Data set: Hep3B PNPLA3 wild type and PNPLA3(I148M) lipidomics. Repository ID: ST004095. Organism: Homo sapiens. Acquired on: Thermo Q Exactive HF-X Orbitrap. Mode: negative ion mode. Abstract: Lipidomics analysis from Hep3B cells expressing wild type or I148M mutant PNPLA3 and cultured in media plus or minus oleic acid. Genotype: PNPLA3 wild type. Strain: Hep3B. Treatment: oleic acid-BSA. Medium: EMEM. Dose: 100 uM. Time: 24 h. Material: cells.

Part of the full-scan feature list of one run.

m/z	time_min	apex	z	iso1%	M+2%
650.8684	15.17	4.5e4	-	-	-
482.8770	15.17	4.4e4	-	-	-
497.4577	15.17	4.3e4	-	-	-
414.8895	15.17	4.2e4	-	-	-
257.1758	15.17	4.0e4	-	-	-
536.8843	15.17	4.0e4	-	-	-
723.6259	15.17	4.0e4	-	-	-
220.1466	15.17	3.8e4	-	-	-
726.6467	15.19	3.5e5	1	30	-
520.9101	15.19	2.2e5	-	-	-
527.4669	15.19	2.0e5	1	37	-
397.3686	15.19	1.5e5	1	24	-
702.5458	15.19	1.5e5	1	32	-
294.1792	15.19	1.3e5	-	-	-
765.5701	15.19	1.3e5	1	28	24
555.4985	15.19	1.2e5	1	57	-
271.2281	15.19	8.0e4	-	-	-
727.6003	15.19	7.2e4	1	48	-
462.3227	15.19	7.1e4	-	-	-
400.9092	15.19	6.3e4	-	-	-
493.4629	15.19	6.1e4	-	-	-
757.6471	15.19	6.1e4	1	64	-
468.8965	15.19	5.8e4	-	-	-
269.2123	15.19	5.7e4	-	-	-
426.4037	15.19	5.5e4	-	-	-
618.8517	15.19	5.5e4	-	-	-
472.9173	15.19	5.2e4	-	-	-
238.9319	15.19	5.2e4	-	-	-
593.5884	15.19	5.1e4	-	-	-
430.9298	15.19	5.0e4	-	-	-
268.9543	15.19	4.5e4	-	-	-
265.1479	15.19	4.5e4	-	-	-
1340.0678	15.19	4.4e4	-	-	-
550.8643	15.19	4.2e4	-	-	-
436.9489	15.19	4.2e4	-	-	-
1311.0772	15.19	4.1e4	-	-	-
374.9068	15.19	3.9e4	-	-	-
582.8804	15.21	9.0e4	-	-	-
485.4199	15.21	6.3e4	-	-	-
588.8979	15.21	6.3e4	-	-	-
530.8671	15.21	4.6e4	-	-	-
556.8812	15.21	4.2e4	-	-	-
479.4472	15.21	4.1e4	-	-	-
596.5624	15.22	1.3e5	1	39	-
1084.7130	15.22	8.0e4	1	67	-
970.7201	15.22	6.4e4	1	77	-
579.5724	15.22	5.4e4	-	-	-
329.0326	15.24	2.4e5	-	-	-
826.5593	15.24	6.8e4	1	50	-
864.5744	15.24	5.4e4	-	-	-
274.9768	15.24	5.2e4	-	-	-
733.5471	15.24	4.2e4	-	-	-
1068.6867	15.25	7.5e4	1	64	28
777.5342	15.25	6.3e4	-	-	-
700.6100	15.27	4.7e4	-	-	-
890.5885	15.27	4.1e4	-	-	-
824.6617	15.28	8.1e4	1	62	-
768.5973	15.28	6.7e4	-	-	-
938.6562	15.28	6.3e4	1	65	-
664.5508	15.28	5.6e4	-	-	-
1032.7213	15.30	1.5e5	1	65	31
1187.7515	15.30	8.0e4	1	74	34
872.6372	15.31	6.3e4	-	-	-
275.0764	15.31	3.9e4	-	-	-
242.9945	15.31	3.8e4	-	-	-
1466.9098	15.34	3.5e5	1	84	37
820.5891	15.34	1.0e5	1	45	-
869.6784	15.36	1.3e5	-	-	-
271.0160	15.37	2.5e5	-	-	-
846.6236	15.37	2.4e5	1	53	-
875.6864	15.37	4.3e4	1	63	-
860.5900	15.39	6.9e4	-	-	-
886.6366	15.39	5.4e4	-	-	-
715.6132	15.39	5.2e4	-	-	-
844.5971	15.40	6.1e4	-	-	-
297.0592	15.40	4.2e4	-	-	-
300.0965	15.42	1.3e5	1	11	-
212.9105	15.42	1.3e5	-	-	-
846.5639	15.42	9.1e4	1	53	-
820.6077	15.42	6.3e4	1	61	-
840.6582	15.44	1.5e5	1	50	-
1246.7650	15.44	1.1e5	1	76	39
944.7048	15.44	6.3e4	1	72	-
1058.6963	15.44	6.2e4	1	48	-
812.5861	15.44	5.1e4	-	-	-
1132.7750	15.44	4.8e4	-	-	-
202.9392	15.44	4.6e4	-	-	-
1437.8437	15.44	4.4e4	1	99	-
1255.7713	15.44	4.0e4	1	77	-
1369.8573	15.45	2.4e5	1	81	33
1331.8178	15.45	9.5e4	1	79	36
1314.7533	15.45	4.9e4	1	48	-
908.6431	15.45	4.5e4	-	-	-
681.5794	15.47	3.1e5	1	40	11
654.5604	15.47	2.6e5	-	-	-
808.5872	15.47	2.0e5	1	54	-
618.5833	15.47	1.5e5	1	39	-
747.5980	15.47	1.1e5	1	44	26
234.9292	15.47	5.9e4	-	-	-
910.6545	15.47	5.6e4	-	-	-
221.8785	15.47	5.4e4	-	-	-
218.8776	15.47	4.9e4	-	-	-
657.5645	15.47	4.2e4	-	-	-
868.6050	15.47	4.0e4	1	49	-
678.6043	15.48	2.6e5	1	44	13
848.6221	15.48	7.8e4	1	46	-
958.6285	15.48	4.8e4	1	83	-
868.6443	15.48	4.1e4	-	-	-
690.5659	15.50	2.5e5	1	47	14
622.5784	15.50	2.4e5	1	37	14
1182.7752	15.50	5.0e4	-	-	-
1044.8569	15.50	4.2e4	1	88	-
1464.3327	15.50	3.9e4	1	126	74
655.5637	15.53	2.9e5	1	44	-
628.5444	15.53	2.3e5	1	48	36
730.5766	15.53	7.4e4	1	71	-
752.5508	15.53	7.0e4	-	-	-
593.5697	15.53	5.0e4	-	-	-
314.1124	15.53	4.7e4	-	-	-
823.6075	15.54	5.6e4	-	-	-
825.6344	15.54	4.2e4	-	-	-
214.4658	15.56	4.3e4	-	-	-
719.5873	15.57	7.0e4	-	-	-
1192.7945	15.59	1.7e5	1	56	27
846.6746	15.59	7.5e4	-	-	-
674.4849	15.59	6.1e4	-	-	-
430.0692	15.59	5.5e4	-	-	-
685.5060	15.59	4.5e4	-	-	-
911.6488	15.60	1.7e5	1	47	15
1154.7779	15.60	1.5e5	-	-	-
359.0709	15.60	4.7e4	-	-	-
769.6230	15.62	3.0e5	1	64	22
657.4745	15.62	8.6e4	-	-	-
647.4663	15.62	7.5e4	-	-	-
979.6347	15.62	6.4e4	-	-	-
1085.7174	15.62	6.2e4	-	-	-
239.1288	15.62	4.1e4	-	-	-
866.6287	15.64	1.1e5	1	59	-
871.6631	15.64	9.1e4	-	-	-
695.9244	15.64	7.6e4	-	-	-
685.3446	15.64	6.2e4	-	-	-
752.5385	15.64	6.1e4	-	-	-
764.7192	15.64	4.7e4	-	-	-
696.6143	15.65	2.2e5	1	46	-
893.6473	15.65	1.2e5	-	-	-
810.6021	15.65	9.9e4	-	-	-
777.5477	15.65	8.1e4	-	-	-
582.5306	15.65	6.0e4	-	-	-
808.6668	15.67	2.7e5	1	59	-
764.6029	15.67	2.5e5	1	54	-
592.5673	15.67	2.1e5	1	36	-
652.5892	15.67	1.9e5	1	68	-
776.6409	15.67	1.4e5	-	-	-
236.1051	15.67	6.9e4	-	-	-
681.6136	15.67	6.5e4	-	-	-
842.6312	15.67	5.5e4	-	-	-
720.5770	15.68	1.7e5	1	67	-
1123.6085	15.68	1.4e5	-	-	-
816.6118	15.68	1.1e5	-	-	-
1075.8854	15.68	6.8e4	1	86	-
297.1621	15.68	5.5e4	-	-	-
851.3898	15.68	5.3e4	-	-	-
811.5375	15.68	4.1e4	-	-	-
297.2432	15.68	4.0e4	-	-	-
693.6516	15.69	2.8e5	1	46	-
795.6357	15.69	1.9e5	-	-	-
701.5845	15.69	1.7e5	1	47	47
214.4689	15.69	1.5e5	-	-	-
743.5958	15.69	1.2e5	1	64	-
754.5768	15.69	6.2e4	-	-	-
727.5990	15.69	5.4e4	-	-	-
440.4190	15.69	5.1e4	-	-	-
214.6700	15.69	4.7e4	-	-	-
709.6466	15.71	2.7e5	1	47	-
777.6354	15.71	2.6e5	1	51	-
609.5579	15.71	2.3e5	1	46	-
677.5451	15.71	2.0e5	-	-	-
875.6703	15.71	1.2e5	-	-	-
972.6577	15.71	1.1e5	1	81	-
1007.8976	15.71	1.0e5	-	-	-
796.5875	15.71	9.4e4	-	-	-
1191.5945	15.71	9.0e4	-	-	-
1039.6440	15.71	8.6e4	-	-	-
1130.6289	15.71	8.2e4	-	-	-
812.5845	15.71	7.9e4	-	-	-
1197.6111	15.71	7.5e4	-	-	-
795.5890	15.71	7.0e4	-	-	-
294.1793	15.71	6.7e4	-	-	-
229.1442	15.71	5.4e4	-	-	-
1077.6090	15.71	5.1e4	-	-	-
987.6332	15.72	3.7e5	1	67	25
1670.3527	15.72	3.6e5	1	115	65
1095.8540	15.72	3.0e5	1	74	-
847.6485	15.72	2.6e5	1	48	42
1055.6200	15.72	2.2e5	1	46	-
792.6133	15.72	2.1e5	-	-	-
216.8792	15.72	7.0e4	-	-	-
207.0883	15.72	6.1e4	-	-	-
866.0615	15.72	5.7e4	-	-	-
1146.6071	15.72	4.8e4	-	-	-
